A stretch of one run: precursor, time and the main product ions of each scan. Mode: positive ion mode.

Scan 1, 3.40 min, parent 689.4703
strong (>30%): 114.1282 402.2743 689.4716
medium (5-30%): 115.1303 175.1185 185.1035 261.1971 288.2019 289.1908 290.1926 403.2763 515.3569 516.3623
weak (<5%): 142.0835 186.1037 210.1455 211.1471 227.1680 263.2000 271.1758 293.1213 357.2194 374.2802 517.3741 540.0080 548.3700 622.0382 672.4396

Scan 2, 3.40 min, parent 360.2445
strong (>30%): 100.1145 114.1289
medium (5-30%): 115.1285 136.0773 149.0621 159.0794 163.0765 173.1336 175.1208 185.1023 204.0349 249.1605 277.1506 285.1843 302.2164 337.2000
weak (<5%): 101.1199 116.0722 137.0553 158.0256 158.1122 186.0271 199.1818 201.1244 203.1025 241.1267 250.1608 357.2345

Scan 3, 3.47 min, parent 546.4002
strong (>30%): 114.1289 289.1906 402.2720
medium (5-30%): 115.1330 224.1623 261.1945 277.1779 290.1930 371.2281 374.2849 403.2792 529.3784 530.3816
weak (<5%): 100.1132 128.1450 225.1681 243.1331 257.1649 262.2027 295.1973 311.2195 365.1380 484.3185 493.9926

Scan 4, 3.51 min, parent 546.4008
strong (>30%): 114.1291 289.1915
medium (5-30%): 100.1131 115.1314 224.1667 233.1680 261.1935 290.1939 388.2632 402.2754 403.2703 529.3775
weak (<5%): 156.1016 175.1157 185.1006 192.1019 213.1195 241.1908 246.2023 284.1239 285.1981 286.2193 302.2231 325.1393 371.2236 493.9991 530.3893 544.3036

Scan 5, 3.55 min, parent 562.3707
strong (>30%): 100.1152 114.1285 175.1194 234.1108 562.3713
medium (5-30%): 101.1171 115.1311 120.0796 121.0798 165.0503 166.0536 176.1120 178.0489 179.0545 185.1076 192.0654 224.1659 233.1656 235.1190 253.1670 261.1584 281.1241 285.1893 302.2161 352.2451 388.2580 389.2629 540.6087

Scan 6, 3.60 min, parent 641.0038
strong (>30%): 602.0205
medium (5-30%): 114.1232 141.0769 189.9648 196.1025 205.1672 209.0898 213.1171 227.1157 233.1012 295.1886 297.1106 299.1826 301.0896 361.1638 376.2144 385.1219 391.2632 402.2736 472.1765 540.0098 554.3128 579.0618 582.0167 599.1202 603.0319 622.0199 623.0187

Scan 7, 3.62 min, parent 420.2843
strong (>30%): 114.1285
medium (5-30%): 115.1327 223.0924 404.2057
weak (<5%): 118.0527 119.0911 157.0954 169.1039 173.1353 174.1025 174.1374 175.0406 177.0901 182.0883 221.1024 233.1102 246.1292 259.0796 259.1066 270.0669 276.0846 315.0901 341.1277 358.1991 368.8256 379.0925 387.0337 387.1654

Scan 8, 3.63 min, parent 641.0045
strong (>30%): 275.0781 439.1664
medium (5-30%): 239.0540 257.0689 276.0872 277.0815 279.0701 390.1832 439.1114 440.1696 441.1725 443.1306 593.1741 602.0233 622.0132
weak (<5%): 142.9518 175.1199 176.0838 213.1231 220.0970 243.0596 265.1388 281.0760 295.1989 378.0966 420.1726 639.2729 639.3361

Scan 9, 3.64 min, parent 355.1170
strong (>30%): 114.1285 239.0700 281.0801
medium (5-30%): 100.1143 115.1320 120.0820 207.0805 233.1639 235.0757 240.0733 249.0911 253.0862 254.0917 263.0689 266.0572 267.1013 277.0849 279.0994 282.0840 294.0863 308.1018 309.1111 355.1187
weak (<5%): 211.0760 221.0961 250.0946 251.0706 310.1154

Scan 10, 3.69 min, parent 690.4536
strong (>30%): 114.1284 289.1912 402.2744 403.2761 515.3595 516.3611
medium (5-30%): 115.1314 210.1514 227.1775 261.1929 272.1578 290.1938 357.2159 374.2793 517.3718 690.4578
weak (<5%): 113.0635 114.1045 142.0903 176.1090 262.1999 273.1689 277.1743 309.1035 393.2297 404.2202 404.2799 647.4531

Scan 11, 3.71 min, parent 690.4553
strong (>30%): 114.1289 289.1881 402.2733 515.3580
medium (5-30%): 115.1340 142.0891 227.1727 261.1951 272.1606 290.1948 357.2179 403.2823 404.2830 516.3646 690.4516
weak (<5%): 114.0925 185.1002 210.1475 228.1782 246.1791 262.2094 328.1372 361.1565 374.2799 471.3167 539.9934 602.0236 622.0234

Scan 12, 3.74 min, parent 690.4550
strong (>30%): 114.1288 289.1911 402.2755 515.3569
medium (5-30%): 227.1772 246.1821 261.1953 290.1934 291.2042 357.2158 403.2738 516.3592 539.9976 622.0259
weak (<5%): 115.1329 142.0904 159.0734 210.1534 276.1392 351.1013 374.2715 404.2816 477.9884 517.3463 517.3710 582.0157 602.0137 655.9314

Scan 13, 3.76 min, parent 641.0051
strong (>30%): 602.0262
medium (5-30%): 193.0433 271.1704 277.1785 309.1670 349.1037 359.1282 360.1204 375.2002 402.1011 417.2130 435.1707 507.9078 517.5085 542.0890 603.0300 622.0251 624.0282 637.9998 639.2460
weak (<5%): 155.0737 240.0937 282.1762 311.1717 324.1303 346.1716 408.0768 582.0148

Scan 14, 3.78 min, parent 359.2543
strong (>30%): 100.1139 114.1290
medium (5-30%): 115.1324 120.0822 189.1341 199.1194 233.1641 261.1592 299.2066 316.2333
weak (<5%): 101.1171 121.0859 128.1086 128.1431 156.1024 172.1083 234.1668

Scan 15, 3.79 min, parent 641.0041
strong (>30%): 602.0236
medium (5-30%): 131.0918 133.0291 149.0963 185.1289 188.0862 194.1115 229.1458 249.0795 275.0872 291.1629 295.0785 369.1771 372.1424 385.4098 391.2071 403.1718 455.9809 562.0164 579.2979 582.0257 602.9874 603.0334 622.5317 641.0103
weak (<5%): 140.0399 378.0827 394.0952

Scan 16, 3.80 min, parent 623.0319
strong (>30%): 477.9887 540.0058 558.0164 623.0317
medium (5-30%): 289.9431 331.9532 351.9598 393.9700 413.9756 415.9722 455.9870 457.9830 475.9932 541.0109
weak (<5%): 125.9927 269.9366 287.9500 290.9279 291.9380 329.9590 333.9508 353.9567 373.9641 391.9714 395.9670 416.9569 478.9902 559.0187

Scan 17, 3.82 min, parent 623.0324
strong (>30%): 477.9896 540.0057 558.0165 623.0316
medium (5-30%): 289.9432 331.9537 351.9603 393.9698 395.9675 413.9769 415.9722 455.9867 457.9819 475.9932 541.0080
weak (<5%): 287.9464 290.9272 291.9380 333.9472 353.9546 373.9642 478.9896 559.0187

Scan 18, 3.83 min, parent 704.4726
strong (>30%): 114.1284 289.1906 402.2748 529.3739
medium (5-30%): 100.1138 115.1313 224.1636 241.1890 261.1962 286.1726 290.1962 303.2022 371.2357 374.2799 403.2769 530.3783 704.4682
weak (<5%): 128.1471 156.1049 260.1973 262.2005 304.1989 404.2832 531.3807 644.0204 661.4578

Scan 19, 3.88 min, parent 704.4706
strong (>30%): 114.1287 289.1911 402.2746 529.3754
medium (5-30%): 224.1634 241.1913 261.1961 262.1975 290.1948 303.2015 371.2316 403.2801 404.2762 530.3773
weak (<5%): 100.1125 115.1300 156.1023 286.1769 304.2036 372.2319 374.2768 531.3823 644.0116 704.4719

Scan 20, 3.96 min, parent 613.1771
strong (>30%): 120.0460 136.0396 164.0356 182.0456 186.0547 204.0658
medium (5-30%): 121.0497 130.0491 137.0437 138.0541 185.0728 187.0598 203.0833 210.0392 231.0780 249.0872 283.0685 329.0764 430.1312
weak (<5%): 152.1122 183.0477 232.0655 265.0554 265.0773 267.0783 301.0897 311.0925 330.0790

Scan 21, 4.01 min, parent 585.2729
strong (>30%): 114.1280 213.1218 234.1141
medium (5-30%): 115.1349 116.0718 144.0976 175.1237 178.0504 214.1281 216.1254 221.0854 228.1166 233.1100 233.1623 247.1029 261.1588 262.1128 289.2018 303.1238 305.1386 369.2257 374.2415 548.3600 549.3065 549.3607 558.0180 559.0267 583.3395

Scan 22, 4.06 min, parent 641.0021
strong (>30%): 602.0247
medium (5-30%): 120.0840 151.0404 175.0874 206.0835 263.1138 264.0885 269.9262 279.1627 285.2549 295.1843 296.2041 313.1617 339.1158 347.1823 363.1563 377.1922 393.2256 415.4439 510.2265 511.2181 546.2277 566.2627 583.0182 603.0400 621.9510 622.0242 641.0017

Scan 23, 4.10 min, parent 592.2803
strong (>30%): 114.1287
medium (5-30%): 100.1137 175.1191 231.0150 388.2599 562.3713 563.3775
weak (<5%): 115.1309 185.1041 233.1621 251.0685 261.1582 289.1906 302.2194 389.2650 402.2697 564.3785 592.2823

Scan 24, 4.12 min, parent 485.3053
strong (>30%): 114.1288
medium (5-30%): 115.1315 175.1205 185.1019 203.0704 217.1226 221.0800 263.1254 288.2010 374.2451 375.2472 455.2463
weak (<5%): 120.0770 142.0852 191.1404 203.1005 222.0842 227.1767 233.0103 233.1650 235.1290 245.1211 261.1559 262.1674 281.1352 289.1904 402.2981 476.1543

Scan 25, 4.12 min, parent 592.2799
strong (>30%): 114.1294
medium (5-30%): 100.1132 221.0850 233.1652 291.1570 388.2582 402.2800 562.3691 563.3687 590.3704
weak (<5%): 114.1066 115.1347 120.0821 185.0946 211.1521 213.1197 260.0692 261.1712 262.1635 284.1065 289.1897 291.1998 352.2429 389.2588 431.1754 529.3751 572.3162 592.2859

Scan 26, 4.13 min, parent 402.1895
strong (>30%): 241.0974 299.1622
medium (5-30%): 143.0852 145.0655 147.0790 150.0442 163.0482 199.0736 224.0711 242.1015 253.1572 254.1565 281.1515 300.1668 327.1616
weak (<5%): 107.0865 125.0501 131.0860 133.9720 146.0635 148.0865 151.9802 164.0506 200.0779 213.1012 225.0864 225.1614 238.1284

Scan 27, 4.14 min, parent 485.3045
strong (>30%): 114.1285
medium (5-30%): 175.1187 185.1014 203.0660 217.1188 221.0800 233.1665 245.1156 288.1973 374.2428
weak (<5%): 114.1015 115.0791 115.1324 159.1178 189.1247 219.1062 222.0829 255.1170 261.1576 263.1230 271.1757 297.1269 375.2385 402.2762 455.2464 456.2541 457.2531 465.2310

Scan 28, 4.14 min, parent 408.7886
strong (>30%): 114.1291
medium (5-30%): 100.1158 107.0885 111.1202 113.9603 115.1330 120.0828 132.0436 161.0908 171.1233 215.1461 217.1212 219.1696 225.0345 233.1606 259.1540 261.1631 266.0804 288.2124 289.1462 298.1812 302.2218 352.3612 387.2412 388.2157 388.2545 406.1917 407.2018

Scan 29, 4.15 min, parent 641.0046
strong (>30%): 602.0258
medium (5-30%): 114.1302 120.0837 172.9413 173.0506 192.0676 200.1813 216.0891 221.0777 281.0809 287.2141 331.1325 368.1978 389.1986 391.2032 393.1295 423.1701 582.0175 601.9590 603.0165 605.2662 612.1357 622.0279 633.0610 638.2897 639.2988 639.4118 640.9969

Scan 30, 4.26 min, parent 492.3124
strong (>30%): 114.1286 221.0814
medium (5-30%): 100.1145 115.1336 175.1180 185.0986 199.1140 203.0685 217.1243 219.1348 233.1638 245.1182 263.1320 289.1917 311.1136 355.1060 373.1125 388.2568 455.2511
weak (<5%): 143.0874 171.1165 246.1202 261.1595 293.1075 337.1041 389.2712 402.2760 415.3004

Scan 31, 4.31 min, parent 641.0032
strong (>30%): 281.1390 602.0180
medium (5-30%): 148.0452 155.1052 186.1285 202.1230 203.0793 221.0861 227.1047 235.1356 242.0932 245.1246 263.1256 268.0785 288.1465 347.0925 365.1816 375.2148 376.2121 402.2820 404.2293 509.3036 582.0194 593.2147 603.0244 622.0373 637.9731 639.3141

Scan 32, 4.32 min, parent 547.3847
strong (>30%): 114.1288
medium (5-30%): 115.1319 261.1967 289.1907 402.2743
weak (<5%): 146.1192 262.1982 290.1937 403.2782 420.2849

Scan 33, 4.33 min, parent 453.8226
strong (>30%): 183.1496 185.1613 201.1593 211.1425 213.1592 324.2294
medium (5-30%): 104.1102 117.0725 163.1116 163.1459 169.1354 186.1652 197.1323 202.1631 212.1500 214.1658 215.1732 296.1935 296.2340 298.2121 310.2097 325.2333 326.2295 336.2550 381.3152 395.2602 409.2802
weak (<5%): 183.1176

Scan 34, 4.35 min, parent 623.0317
strong (>30%): 477.9891 540.0059 558.0157 623.0317
medium (5-30%): 289.9436 331.9525 351.9594 393.9701 413.9754 415.9721 455.9858 457.9804 475.9927 541.0078
weak (<5%): 287.9494 311.9451 373.9628 395.9651 478.9864

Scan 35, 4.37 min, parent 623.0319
strong (>30%): 477.9882 540.0063 558.0172 623.0325
medium (5-30%): 289.9432 331.9528 351.9594 393.9703 413.9766 415.9725 455.9877 457.9810 475.9940 541.0074
weak (<5%): 290.9259 291.9380 353.9545 559.0196

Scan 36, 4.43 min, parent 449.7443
strong (>30%): 159.0931 159.1127 270.1597 298.1546 302.1483 448.2292
medium (5-30%): 147.1142 157.0739 157.1041 158.0822 175.1145 249.1240 271.1619 284.1439 285.1139 293.1564 299.1542 353.1582 372.1406 391.2061 400.2337 407.2076 411.2396 412.2397 413.1996 425.1923 441.1936 443.1992

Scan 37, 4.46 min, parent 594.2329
strong (>30%): 203.0705 221.0812 245.1173 268.0973
medium (5-30%): 145.1001 147.0806 149.0994 159.0790 171.1136 173.1376 175.0751 177.0930 184.0664 199.1105 203.1072 217.1211 222.0862 227.1064 235.1317 263.1295 264.1305 269.0987 281.1374 334.1426
weak (<5%): 131.0853 178.0940 201.0891 246.1190

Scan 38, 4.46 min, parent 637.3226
strong (>30%): 268.0966 296.0920
medium (5-30%): 116.0716 229.1515 269.1007 297.0955 409.1730 602.0237
weak (<5%): 268.0567 381.1761 410.1894 522.2716 637.3172

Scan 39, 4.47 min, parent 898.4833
strong (>30%): 270.1569 298.1561 302.1508 411.2317 712.3873 898.4875
medium (5-30%): 165.0553 211.1432 269.1078 271.1671 275.1594 277.1750 299.1580 302.1020 344.1512 412.2505 415.2280 441.1934 486.2071 599.2988 680.4293 713.3866 714.3866 757.4016 758.4176 785.3839 786.3942 870.5286

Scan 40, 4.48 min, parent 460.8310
strong (>30%): 183.1489 211.1435 213.1599 215.1774 324.2290
medium (5-30%): 116.0731 149.1367 184.1558 185.1434 185.1646 186.1668 197.1269 212.1499 216.1853 219.1391 298.2164 323.2482 325.2307 337.1531 409.2820
weak (<5%): 118.1182 119.0880 133.0961 151.1204 173.1315 295.2173 338.1581 410.2875

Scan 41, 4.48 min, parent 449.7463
strong (>30%): 159.1167 188.0722 270.1592 298.1541
medium (5-30%): 157.0747 159.0963 183.1485 187.1113 205.0976 211.1465 212.1410 215.1729 216.1270 241.0021 245.1127 271.1647 285.1837 299.1613 302.1516 324.2238 341.2349 353.1498 354.1453 409.2756 411.2440 441.1854 447.1397 448.1407

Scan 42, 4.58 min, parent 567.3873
strong (>30%): 214.1186 215.1758 327.2082 409.2843 426.2701 511.3176
medium (5-30%): 110.0701 114.1290 118.1247 175.1221 183.1133 188.0729 201.1639 203.0821 211.1432 212.1470 215.1226 221.0824 231.1360 247.1326 311.1750 324.2281 328.2108 369.1350 381.2882 398.2740 415.7008 477.0706

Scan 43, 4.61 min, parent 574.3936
strong (>30%): 215.1741 228.1326
medium (5-30%): 118.1261 137.0971 148.0495 189.1725 197.1689 198.1729 201.1604 211.1456 216.1748 221.0836 227.1021 229.1211 242.1429 245.1179 263.1352 324.2302 325.1900 341.2128 409.2850 415.2264 440.2827 441.2992 463.0320 469.1690 525.3385 572.0365

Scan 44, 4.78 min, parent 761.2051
strong (>30%): 178.0627 231.0144 251.0664
medium (5-30%): 179.0655 189.1269 194.0794 197.0256 205.0579 209.0255 217.1232 221.0646 232.0194 245.1166 248.0547 262.0942 263.1038 281.1367 341.1133 342.1198 371.1261 399.1126 485.1920 503.2031 531.1992 532.2035 650.2514 668.2579 669.2537

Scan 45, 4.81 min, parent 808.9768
strong (>30%): 114.1285 402.2749 529.3710
medium (5-30%): 247.1728 261.1951 289.1929 302.1451 303.1519 315.1622 332.1401 337.1466 355.2220 386.1543 406.1591 415.2352 445.2200 448.2509 460.1211 487.5820 515.3646 525.3221 530.3838 533.3790 549.3300 621.0850 643.0875 746.3603 747.3704

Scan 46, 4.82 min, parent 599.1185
strong (>30%): 300.0621 557.1054 599.1179
medium (5-30%): 258.0515 301.0655 515.0900 558.1115
weak (<5%): 107.0868 140.1401 141.1477 147.1152 171.1558 194.0164 203.0835 229.0470 232.9982 245.1044 259.0557 271.0633 302.0734 341.1392 375.3113 460.4184 514.0753 539.0940 556.0991 558.0193 581.1125

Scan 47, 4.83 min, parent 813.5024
strong (>30%): 114.1296 402.2751 515.3541
medium (5-30%): 115.1293 221.0798 227.1756 245.1151 261.1927 263.1307 281.1347 289.1881 302.1523 403.2733 412.2296 516.3592 525.3192 813.5021
weak (<5%): 142.0865 244.1308 264.1333 282.1478 290.1907 304.1613 332.1345 373.1974 404.2769 413.2507 811.3947

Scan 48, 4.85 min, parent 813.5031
strong (>30%): 114.1295 289.1953 402.2701 515.3581
medium (5-30%): 115.1297 142.0888 175.0734 221.0854 227.1753 261.1928 281.1368 304.0763 315.1671 337.1473 403.2680 412.2280 416.2348 417.2440 419.1078 432.2098 497.3091 506.7180 516.3691 517.3711 525.3178 554.2047 747.4992 813.5039

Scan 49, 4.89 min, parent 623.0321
strong (>30%): 477.9887 540.0056 623.0317
medium (5-30%): 289.9426 331.9535 351.9587 353.9550 393.9706 413.9753 415.9720 455.9867 457.9838 475.9929 541.0100 558.0169
weak (<5%): 287.9493 290.9268 291.9377 309.9500 311.9470 329.9577 333.9511 352.9439 373.9655 395.9659 478.9838 559.0217

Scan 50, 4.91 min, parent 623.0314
strong (>30%): 477.9895 540.0059 558.0152 623.0320
medium (5-30%): 289.9419 331.9535 351.9582 393.9707 413.9763 415.9731 455.9856 457.9824 475.9934 541.0046
weak (<5%): 125.9929 245.9343 269.9377 287.9484 290.9268 291.9370 329.9577 333.9489 353.9554 373.9615 395.9637 416.9618 478.9897 559.0204

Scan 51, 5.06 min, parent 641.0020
strong (>30%): 602.0195
medium (5-30%): 139.0774 147.0807 163.1476 170.0702 211.1475 227.1073 242.1824 244.1309 247.0912 289.0638 291.1932 298.9992 308.2715 312.1137 317.1727 324.0506 333.2034 343.2108 352.2323 357.1517 421.1898 518.0099 519.2131 524.1016 548.2532 601.9371 639.4368

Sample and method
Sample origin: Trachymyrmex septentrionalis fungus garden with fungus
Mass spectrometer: maXis
Strain: JKS1884
Method: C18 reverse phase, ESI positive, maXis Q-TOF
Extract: dichloromethane-methanol 2:1
Material: fungus garden
Project: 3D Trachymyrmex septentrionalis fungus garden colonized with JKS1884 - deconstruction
